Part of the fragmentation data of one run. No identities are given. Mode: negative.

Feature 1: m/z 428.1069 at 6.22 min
78.959 : 40
96.972 : 5
152.999 : 12
171.004 : 100

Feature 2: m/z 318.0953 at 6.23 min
59.016 : 11
60.992 : 26
74.024 : 7
78.959 : 84
80.965 : 7
96.969 : 15
122.984 : 7
125.001 : 58
152.992 : 46
168.040 : 12
170.044 : 11
171.004 : 100
181.024 : 11
182.054 : 12
197.020 : 33
226.050 : 9
242.074 : 6
244.085 : 24

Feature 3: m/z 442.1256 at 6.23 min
78.958 : 6
110.984 : 16
134.046 : 3
152.997 : 5
185.024 : 100

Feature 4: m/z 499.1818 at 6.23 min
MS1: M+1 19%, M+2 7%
78.958 : 4
152.996 : 5
168.049 : 6
185.026 : 10
242.078 : 100

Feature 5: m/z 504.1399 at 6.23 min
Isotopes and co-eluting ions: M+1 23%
74.023 : 3
78.959 : 3
101.023 : 3
104.031 : 3
125.069 : 20
139.051 : 12
151.052 : 18
157.060 : 12
168.043 : 12
169.061 : 39
170.064 : 6
183.040 : 100
195.043 : 49
201.045 : 12
213.053 : 19
229.026 : 9
242.078 : 58
247.038 : 25

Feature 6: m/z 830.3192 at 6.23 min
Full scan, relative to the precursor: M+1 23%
110.040 : 4
134.045 : 7
171.002 : 6
185.026 : 4
242.078 : 44
304.038 : 4
316.109 : 100
346.054 : 4
428.081 : 4
428.105 : 9
442.105 : 6
460.073 : 4
460.107 : 4
571.127 : 26
573.187 : 4
573.217 : 4

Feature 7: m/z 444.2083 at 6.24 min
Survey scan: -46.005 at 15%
89.023 : 8
96.014 : 4
104.034 : 4
113.040 : 8
116.069 : 54
119.034 : 8
130.089 : 4
143.115 : 4
145.100 : 15
152.992 : 4
160.062 : 4
185.020 : 8
187.111 : 100
196.069 : 8
213.082 : 8
242.076 : 8
313.146 : 15
384.147 : 8

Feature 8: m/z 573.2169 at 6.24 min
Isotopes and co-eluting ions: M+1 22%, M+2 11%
59.017 : 4
242.078 : 100
316.110 : 16

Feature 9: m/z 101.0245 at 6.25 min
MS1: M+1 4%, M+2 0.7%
41.005 : 100

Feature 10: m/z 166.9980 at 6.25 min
59.016 : 100
121.030 : 100

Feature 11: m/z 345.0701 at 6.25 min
78.955 : 33
87.004 : 33
88.015 : 67
88.036 : 33
88.045 : 67
99.043 : 67
101.023 : 67
130.095 : 33
131.042 : 33
135.031 : 67
143.042 : 33
145.093 : 33
161.042 : 100
168.031 : 33
183.009 : 33
242.070 : 67
242.085 : 33
271.206 : 33

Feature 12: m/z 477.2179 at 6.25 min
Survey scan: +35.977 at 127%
100.040 : 33
119.037 : 67
168.044 : 100
171.006 : 67
185.015 : 33
210.090 : 33
212.154 : 33
242.078 : 100
256.131 : 67
281.151 : 33
281.168 : 33

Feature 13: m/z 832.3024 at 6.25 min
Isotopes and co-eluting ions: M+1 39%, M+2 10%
100.038 : 20
171.000 : 100
185.018 : 60
197.019 : 20
242.076 : 20
256.097 : 20
256.128 : 20
316.112 : 20
317.115 : 20
318.099 : 80
318.116 : 20
410.084 : 40
428.105 : 100
442.124 : 40
443.132 : 20
454.129 : 40
575.009 : 20

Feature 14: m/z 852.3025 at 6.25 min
171.006 : 22
185.026 : 11
267.020 : 11
318.091 : 11
318.134 : 22
379.015 : 22
379.028 : 11
428.108 : 22
442.124 : 11
450.092 : 55
594.968 : 11
595.098 : 11
622.093 : 11
707.189 : 100

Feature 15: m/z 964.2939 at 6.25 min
185.020 : 18
242.072 : 18
379.023 : 35
428.114 : 18
442.129 : 52
450.089 : 100
499.203 : 35
636.095 : 18
707.178 : 87
707.201 : 70
708.057 : 18
893.205 : 18
893.230 : 18

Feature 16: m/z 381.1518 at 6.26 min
74.027 : 11
78.959 : 21
87.008 : 100
98.064 : 32
107.016 : 11
126.048 : 11
126.058 : 11
154.059 : 21
170.040 : 21
171.005 : 21
173.057 : 21
217.001 : 11
217.086 : 21
294.066 : 21

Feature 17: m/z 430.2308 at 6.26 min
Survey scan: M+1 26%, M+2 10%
59.017 : 10
78.958 : 10
96.967 : 5
115.048 : 15
128.033 : 5
128.045 : 5
131.078 : 10
145.058 : 5
145.098 : 15
152.992 : 100
171.007 : 10
172.071 : 5
173.010 : 10
173.105 : 15
174.095 : 5
184.104 : 5
223.033 : 5
400.216 : 33

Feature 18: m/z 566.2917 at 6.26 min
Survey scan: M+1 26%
87.004 : 5
87.013 : 5
119.035 : 5
127.049 : 5
145.061 : 27
145.073 : 5
173.007 : 5
241.130 : 5
291.088 : 5
309.096 : 11
309.111 : 5
398.195 : 5
400.213 : 11
408.952 : 5
420.228 : 11
430.238 : 11
548.277 : 11
566.291 : 100

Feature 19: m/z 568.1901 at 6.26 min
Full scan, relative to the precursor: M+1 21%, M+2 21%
128.037 : 18
242.076 : 31
250.951 : 6
279.058 : 12
311.085 : 100
322.976 : 6
566.291 : 31
566.315 : 6

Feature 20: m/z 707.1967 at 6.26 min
78.954 : 7
171.000 : 7
185.022 : 21
197.017 : 7
242.080 : 28
311.090 : 14
364.998 : 35
379.014 : 85
391.005 : 21
391.021 : 14
450.101 : 100
450.975 : 7
566.288 : 7
566.907 : 7
568.283 : 7
568.299 : 7
568.343 : 7
588.269 : 7

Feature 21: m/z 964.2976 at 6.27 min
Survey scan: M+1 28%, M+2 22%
378.995 : 15
450.080 : 30
499.168 : 15
517.242 : 15
707.189 : 100
708.011 : 15
738.333 : 45
738.352 : 15
738.387 : 15
964.306 : 30

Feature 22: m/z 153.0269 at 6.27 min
78.961 : 100

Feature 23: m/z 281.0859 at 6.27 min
42.000 : 5
59.014 : 5
71.008 : 5
72.008 : 5
74.025 : 5
78.953 : 5
80.041 : 5
93.046 : 15
104.032 : 10
109.046 : 10
110.069 : 5
113.031 : 5
114.019 : 10
129.025 : 10
131.047 : 10
136.050 : 15
137.037 : 15
154.063 : 100

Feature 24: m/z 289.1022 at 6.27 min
82.032 : 4
128.036 : 100

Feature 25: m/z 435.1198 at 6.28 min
87.010 : 100
98.059 : 25
114.055 : 75
170.040 : 75
178.975 : 25
181.091 : 25
214.024 : 25
242.063 : 25
243.074 : 25
269.192 : 50

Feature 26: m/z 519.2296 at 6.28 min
89.018 : 25
100.040 : 25
113.073 : 50
114.055 : 100
119.029 : 25
139.049 : 25
142.054 : 25
157.060 : 25
160.055 : 25
185.011 : 25
185.020 : 50
210.118 : 25
220.082 : 25
254.111 : 25
298.138 : 100
378.156 : 50
519.222 : 75

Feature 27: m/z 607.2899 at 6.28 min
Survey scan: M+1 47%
113.021 : 9
119.037 : 9
241.167 : 9
290.992 : 9
371.204 : 9
466.971 : 9
529.198 : 9
577.272 : 44
577.295 : 18
578.281 : 35
589.264 : 9
607.297 : 100

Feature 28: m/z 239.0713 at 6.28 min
59.016 : 100
61.986 : 5
71.016 : 10
78.956 : 5
85.028 : 5
87.010 : 40
93.045 : 10
99.008 : 10
101.029 : 10
109.044 : 5
113.030 : 5
117.023 : 10
125.028 : 10
137.038 : 10
141.026 : 10
154.051 : 5
161.052 : 30
179.058 : 24

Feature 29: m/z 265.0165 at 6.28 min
42.998 : 100
59.008 : 50
61.984 : 50
87.009 : 50
96.950 : 50
96.965 : 50
108.057 : 50
117.019 : 50
120.978 : 100
121.023 : 50
125.015 : 50
125.026 : 50
138.991 : 100
154.061 : 100
155.039 : 50
161.045 : 50
179.054 : 50
193.070 : 50

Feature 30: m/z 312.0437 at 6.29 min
78.956 : 43
78.964 : 22
87.005 : 100
98.058 : 54
114.036 : 11
119.034 : 11
128.031 : 11
131.044 : 11
137.030 : 11
151.022 : 11
152.994 : 11
154.068 : 43
155.043 : 11
170.042 : 22
171.007 : 43
176.033 : 11
179.049 : 11
185.020 : 22

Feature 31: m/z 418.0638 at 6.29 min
54.037 : 13
59.015 : 19
71.016 : 6
78.963 : 19
89.022 : 13
98.059 : 6
100.042 : 26
101.019 : 6
119.034 : 32
152.999 : 34
158.090 : 13
161.049 : 6
168.045 : 19
170.993 : 6
179.073 : 6
179.081 : 6
197.094 : 39
242.081 : 100

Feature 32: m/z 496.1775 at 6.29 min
113.018 : 12
154.059 : 100
161.043 : 25
171.006 : 12
368.999 : 12

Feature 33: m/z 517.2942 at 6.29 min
72.995 : 75
89.025 : 25
113.021 : 25
119.029 : 25
154.061 : 25
161.054 : 50
174.090 : 25
175.090 : 50
200.034 : 25
259.148 : 25
269.019 : 75
296.161 : 50
429.231 : 50
429.245 : 75
473.266 : 100
517.300 : 50

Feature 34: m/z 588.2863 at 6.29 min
145.061 : 9
183.044 : 9
220.080 : 9
242.078 : 19
242.087 : 9
269.003 : 9
291.105 : 9
320.140 : 9
331.085 : 100
367.187 : 9
429.240 : 9
473.272 : 9
505.989 : 9
517.255 : 9
528.262 : 9
529.047 : 9

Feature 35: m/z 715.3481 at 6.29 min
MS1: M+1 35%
119.035 : 25
220.073 : 25
331.098 : 25
332.091 : 25
406.243 : 75
450.259 : 25
494.243 : 25
588.160 : 25
588.293 : 25
671.295 : 25
671.328 : 100
713.065 : 25
713.095 : 25

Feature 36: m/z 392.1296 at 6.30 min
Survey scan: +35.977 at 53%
74.023 : 33
87.008 : 33
100.041 : 33
101.023 : 33
104.039 : 33
113.037 : 33
113.069 : 33
119.032 : 33
124.050 : 67
135.028 : 33
157.065 : 100
158.055 : 33
167.049 : 33
171.083 : 100
179.032 : 33
195.053 : 100
201.968 : 33
242.074 : 33

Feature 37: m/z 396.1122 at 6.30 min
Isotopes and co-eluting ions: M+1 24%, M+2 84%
59.013 : 25
78.960 : 25
131.044 : 25
152.992 : 25
168.045 : 50
171.070 : 25
205.051 : 25
223.029 : 50
242.078 : 100
242.111 : 25
269.008 : 25
291.002 : 25

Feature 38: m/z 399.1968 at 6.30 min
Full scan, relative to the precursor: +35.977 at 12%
59.009 : 25
99.005 : 25
112.036 : 25
114.053 : 100
136.038 : 50
141.015 : 25
153.063 : 25
154.058 : 50
171.006 : 25
171.077 : 25
184.104 : 25
187.042 : 25
195.047 : 25
195.085 : 75
207.090 : 50
212.103 : 50
242.074 : 50
325.200 : 50

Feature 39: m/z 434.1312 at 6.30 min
78.956 : 33
87.007 : 33
102.038 : 33
116.066 : 33
168.038 : 33
169.058 : 33
241.161 : 33
242.065 : 100
292.000 : 33
294.905 : 33
374.131 : 33

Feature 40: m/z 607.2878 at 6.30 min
113.022 : 15
131.034 : 15
131.041 : 7
149.045 : 7
187.108 : 7
205.041 : 15
205.049 : 15
241.163 : 15
269.010 : 7
281.073 : 7
290.997 : 7
349.098 : 15
485.256 : 7
485.290 : 7
529.144 : 30
529.163 : 15
577.299 : 37
607.291 : 100

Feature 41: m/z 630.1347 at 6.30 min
111.999 : 6
143.046 : 36
177.024 : 6
209.000 : 28
209.014 : 17
224.100 : 17
298.143 : 11
342.139 : 17
376.129 : 100
408.092 : 11
408.109 : 11
410.107 : 23
450.137 : 11
454.108 : 51
552.163 : 47
553.151 : 11
607.294 : 17
630.138 : 58

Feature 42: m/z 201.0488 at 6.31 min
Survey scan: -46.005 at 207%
59.018 : 100
71.013 : 33
74.030 : 100
111.052 : 33
111.061 : 33
139.046 : 33

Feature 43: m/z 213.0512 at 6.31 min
41.998 : 100
70.027 : 33
74.022 : 33
78.959 : 67
114.021 : 33
152.987 : 33

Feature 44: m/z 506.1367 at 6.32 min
61.988 : 100
71.015 : 3
113.022 : 8
131.039 : 3
157.054 : 3
161.041 : 3
164.038 : 8
179.056 : 5
378.148 : 3
379.140 : 3

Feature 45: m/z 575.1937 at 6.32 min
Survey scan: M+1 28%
71.013 : 7
71.018 : 3
85.032 : 7
89.025 : 7
104.029 : 3
113.024 : 47
131.044 : 100
132.040 : 3
149.043 : 10
157.058 : 7
161.045 : 27
269.017 : 3
281.085 : 10
284.990 : 3
367.092 : 3
368.100 : 3
378.137 : 10
378.156 : 7

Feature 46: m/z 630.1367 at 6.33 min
113.027 : 10
143.042 : 27
174.082 : 15
175.012 : 10
177.033 : 10
209.001 : 20
224.096 : 10
276.136 : 10
298.159 : 24
300.167 : 10
332.129 : 10
342.149 : 53
376.128 : 100
410.110 : 20
454.095 : 41
515.065 : 15
552.143 : 70
630.137 : 52

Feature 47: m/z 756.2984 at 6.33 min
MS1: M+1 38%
104.036 : 1
143.037 : 1
143.044 : 2
174.015 : 1
314.106 : 2
314.121 : 7
376.126 : 6
410.115 : 2
410.135 : 2
454.119 : 2
535.198 : 34
536.187 : 2
552.143 : 4
552.179 : 2
630.179 : 4
630.398 : 2
674.097 : 4
756.298 : 100

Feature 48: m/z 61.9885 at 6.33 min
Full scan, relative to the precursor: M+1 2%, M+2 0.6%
45.996 : 100
61.988 : 76

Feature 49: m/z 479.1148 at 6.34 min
71.011 : 16
85.028 : 4
89.025 : 14
113.022 : 100
131.031 : 28
149.045 : 19
161.043 : 16
197.093 : 5
214.084 : 4
258.100 : 4
281.080 : 4
381.099 : 4

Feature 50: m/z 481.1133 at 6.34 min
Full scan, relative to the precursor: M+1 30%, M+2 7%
59.011 : 4
71.013 : 14
71.023 : 4
85.027 : 11
87.009 : 4
89.025 : 14
101.020 : 4
113.024 : 100
114.022 : 4
131.036 : 45
149.045 : 14
161.040 : 24
197.066 : 7
281.071 : 7
281.090 : 7
300.922 : 7
300.939 : 11
419.053 : 7

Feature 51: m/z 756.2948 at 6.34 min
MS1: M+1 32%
85.026 : 1
89.022 : 2
113.024 : 1
119.035 : 2
131.037 : 2
148.043 : 1
149.048 : 1
161.036 : 1
174.017 : 2
220.073 : 1
297.083 : 1
314.109 : 3
366.105 : 1
367.092 : 1
535.198 : 25
536.197 : 3
536.226 : 2
756.290 : 100

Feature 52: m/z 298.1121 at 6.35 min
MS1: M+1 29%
74.025 : 58
104.035 : 13
118.050 : 100

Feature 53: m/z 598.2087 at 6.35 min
89.025 : 3
113.024 : 14
131.034 : 11
154.063 : 100
155.067 : 3
161.043 : 10
253.088 : 4
281.087 : 4
370.171 : 11
414.203 : 6
490.230 : 5
534.204 : 4
534.237 : 14

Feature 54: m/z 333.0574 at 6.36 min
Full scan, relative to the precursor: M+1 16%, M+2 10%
78.959 : 73
96.968 : 25
137.032 : 4
152.996 : 21
154.063 : 27
171.002 : 100
213.012 : 4
255.028 : 4
273.044 : 7
333.062 : 4

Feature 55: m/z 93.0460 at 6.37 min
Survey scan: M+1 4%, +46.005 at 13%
93.047 : 100

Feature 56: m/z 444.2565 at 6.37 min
61.984 : 6
72.014 : 6
86.991 : 6
89.023 : 6
119.031 : 6
131.079 : 6
134.046 : 100
176.038 : 6
179.051 : 6
188.029 : 6
195.085 : 18
203.078 : 6
214.037 : 6
328.243 : 12
368.095 : 12
368.114 : 12
397.206 : 18
414.241 : 18

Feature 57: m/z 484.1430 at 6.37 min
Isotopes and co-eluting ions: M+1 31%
140.009 : 5
153.001 : 7
214.051 : 100
414.252 : 4

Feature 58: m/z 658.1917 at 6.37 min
214.049 : 100

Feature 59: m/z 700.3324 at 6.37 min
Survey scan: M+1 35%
214.045 : 100
215.052 : 6
584.299 : 6
585.294 : 15
586.304 : 6
656.340 : 6

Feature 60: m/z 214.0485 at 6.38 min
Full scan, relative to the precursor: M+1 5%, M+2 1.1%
78.961 : 100
140.013 : 11
152.996 : 3

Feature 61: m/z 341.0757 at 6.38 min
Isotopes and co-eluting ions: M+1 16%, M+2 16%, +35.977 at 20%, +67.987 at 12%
59.019 : 14
74.029 : 14
78.959 : 62
82.042 : 9
89.022 : 24
100.003 : 9
101.029 : 14
119.035 : 9
123.054 : 28
126.051 : 9
140.015 : 34
153.001 : 24
154.061 : 53
161.041 : 19
161.052 : 14
163.090 : 14
171.007 : 37
214.045 : 100

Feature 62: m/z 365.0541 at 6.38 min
42.001 : 20
78.961 : 40
110.071 : 20
110.948 : 20
113.024 : 20
123.056 : 20
154.063 : 100
163.981 : 80
165.993 : 80
168.012 : 40
186.044 : 40
190.983 : 40
191.986 : 40
204.052 : 40
212.000 : 60
214.047 : 100
273.032 : 40
319.039 : 60

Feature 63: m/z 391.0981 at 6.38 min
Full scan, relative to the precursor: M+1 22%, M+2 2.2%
78.960 : 11
93.046 : 3
137.032 : 3
140.013 : 22
152.996 : 13
154.061 : 73
214.049 : 100
367.103 : 20

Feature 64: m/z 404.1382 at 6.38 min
59.014 : 13
61.989 : 64
78.958 : 11
89.025 : 11
93.042 : 5
96.016 : 5
100.044 : 43
101.023 : 8
119.037 : 11
131.049 : 8
140.013 : 24
152.997 : 11
154.061 : 100
165.068 : 11
177.033 : 8
183.074 : 30
214.049 : 88
229.096 : 42

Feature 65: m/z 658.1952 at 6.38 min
214.049 : 100

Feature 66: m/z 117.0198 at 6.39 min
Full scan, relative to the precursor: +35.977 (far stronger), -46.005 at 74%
99.929 : 100

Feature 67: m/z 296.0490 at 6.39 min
78.960 : 100
96.970 : 5
116.068 : 3
140.013 : 92
141.013 : 7
152.996 : 16
153.998 : 3
171.002 : 5
214.049 : 36

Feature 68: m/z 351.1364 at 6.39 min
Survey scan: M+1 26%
78.959 : 33
98.061 : 33
118.047 : 17
137.033 : 17
140.013 : 89
152.996 : 17
154.061 : 100
176.034 : 17
214.051 : 83
269.007 : 17
289.073 : 17
289.087 : 17

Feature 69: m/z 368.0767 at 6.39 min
78.958 : 16
89.023 : 4
99.054 : 4
104.999 : 8
114.054 : 52
131.049 : 12
140.010 : 62
143.042 : 19
152.990 : 12
153.002 : 8
158.042 : 12
171.004 : 8
187.040 : 12
188.043 : 12
192.031 : 62
205.049 : 12
206.056 : 8
214.043 : 100

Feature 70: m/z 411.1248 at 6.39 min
78.960 : 8
131.086 : 4
137.040 : 4
140.015 : 23
152.994 : 12
154.061 : 42
214.047 : 100

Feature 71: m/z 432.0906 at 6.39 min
61.989 : 3
75.007 : 6
78.958 : 3
89.025 : 3
99.008 : 6
116.072 : 3
129.009 : 3
140.007 : 9
149.038 : 3
152.996 : 6
154.072 : 3
159.029 : 3
177.039 : 12
179.050 : 6
195.049 : 100
196.053 : 6
210.997 : 3
214.051 : 31

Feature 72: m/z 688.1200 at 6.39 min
214.047 : 100
451.085 : 87
688.116 : 10

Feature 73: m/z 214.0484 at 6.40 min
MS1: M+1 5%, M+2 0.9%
78.961 : 100
140.015 : 10

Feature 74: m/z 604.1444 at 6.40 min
140.014 : 5
214.045 : 100
367.103 : 41

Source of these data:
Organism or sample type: Homo sapiens
Mass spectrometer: ABI Sciex 6600 TripleTOF
Study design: Untargeted metabolomics of wild-type and circLARP2-deficient (CRISPR knockout) PLC hepatocellular carcinoma cells. The study asks how loss of this circular RNA changes cellular metabolism and lipid content.
Sample: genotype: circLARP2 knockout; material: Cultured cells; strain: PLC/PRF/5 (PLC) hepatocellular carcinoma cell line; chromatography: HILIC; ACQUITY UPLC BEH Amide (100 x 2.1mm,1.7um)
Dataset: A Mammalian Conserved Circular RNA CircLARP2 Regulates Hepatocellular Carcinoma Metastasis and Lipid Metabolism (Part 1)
